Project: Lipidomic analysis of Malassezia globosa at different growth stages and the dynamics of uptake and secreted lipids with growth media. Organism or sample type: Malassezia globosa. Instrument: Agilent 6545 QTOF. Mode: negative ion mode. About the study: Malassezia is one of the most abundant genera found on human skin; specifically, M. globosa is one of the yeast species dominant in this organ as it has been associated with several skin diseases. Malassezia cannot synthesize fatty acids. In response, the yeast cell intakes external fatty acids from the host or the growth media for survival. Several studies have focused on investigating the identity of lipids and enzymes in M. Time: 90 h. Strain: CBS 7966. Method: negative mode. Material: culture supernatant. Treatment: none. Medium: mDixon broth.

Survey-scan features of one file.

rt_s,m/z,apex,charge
208,174.007,1.4e3,-
208,113.003,1.0e3,-
209,1053.875,9.2e2,-
209,339.328,9.6e2,-
210,395.293,1.2e3,-
212,186.007,1.1e3,-
212,219.030,1.1e3,-
213,312.257,1.2e3,-
213,368.282,1.1e3,1
213,233.009,1.1e3,-
214,107.025,1.7e3,-
215,247.023,9.9e2,-
216,129.021,9.9e2,-
216,350.271,9.5e2,-
217,146.908,1.1e3,-
218,174.024,9.3e2,-
219,161.004,1.1e3,-
219,175.021,1.5e3,-
220,1055.865,1.2e3,-
223,130.996,1.2e3,-
224,426.268,1.3e3,-
224,473.097,2.1e3,1
224,106.041,1.0e3,-
224,475.095,2.4e3,-
225,375.252,2.3e3,-
225,313.277,2.0e3,-
225,647.500,1.4e3,1
225,425.271,1.3e3,-
225,380.243,1.8e3,-
225,268.266,1.5e3,-
225,397.233,1.4e3,-
225,139.007,1.3e3,-
225,355.265,9.8e2,-
225,313.292,9.3e2,-
225,426.249,1.5e3,-
225,399.274,1.2e3,-
225,370.215,9.9e2,-
226,348.232,2.3e3,1
226,565.302,1.0e3,-
226,109.041,1.8e3,-
226,451.307,2.0e3,-
226,119.025,1.2e3,-
226,593.313,1.1e3,-
226,452.313,9.7e2,-
227,132.021,1.0e3,-
227,293.178,1.1e3,-
227,105.018,1.1e3,-
228,147.008,1.2e3,-
228,179.014,9.4e2,-
229,132.014,1.7e3,-
230,248.024,1.5e3,-
230,146.966,1.1e3,-
230,171.831,1.7e3,-
231,161.004,1.1e3,-
231,295.228,1.1e3,-
231,187.003,9.8e2,-
232,116.934,9.3e2,-
233,129.021,9.7e2,-
234,176.020,1.4e3,-
236,232.012,1.1e3,-
236,246.028,9.9e2,-
238,174.024,1.1e3,-
240,155.874,1.2e3,-
240,879.610,1.5e3,1
240,130.000,1.2e3,-
240,805.984,1.1e3,-
241,116.026,1.3e3,-
241,147.009,9.3e2,-
242,299.260,1.7e3,-
242,221.025,1.0e3,-
243,149.004,9.9e2,-
243,157.871,1.1e3,-
243,473.285,1.1e3,-
245,221.801,1.3e3,-
246,125.900,2.5e3,-
246,387.238,1.2e3,1
246,385.240,1.3e3,-
246,384.244,1.0e3,-
247,246.027,9.5e2,-
247,297.226,1.1e3,-
247,343.231,1.3e3,-
247,190.019,9.9e2,-
247,386.241,9.7e2,-
252,315.255,2.5e3,1
252,220.027,1.4e3,-
254,249.021,1.5e3,-
254,293.180,9.3e2,-
254,401.267,2.0e3,-
254,374.248,1.3e3,-
255,677.550,2.2e3,1
255,426.286,1.7e3,1
255,423.249,1.7e3,-
255,452.282,1.5e3,-
255,501.111,1.4e3,1
255,130.000,9.7e2,-
255,496.290,9.4e2,-
255,382.279,2.1e3,1
255,499.113,1.4e3,-
255,452.265,1.1e3,-
255,381.282,9.4e2,-
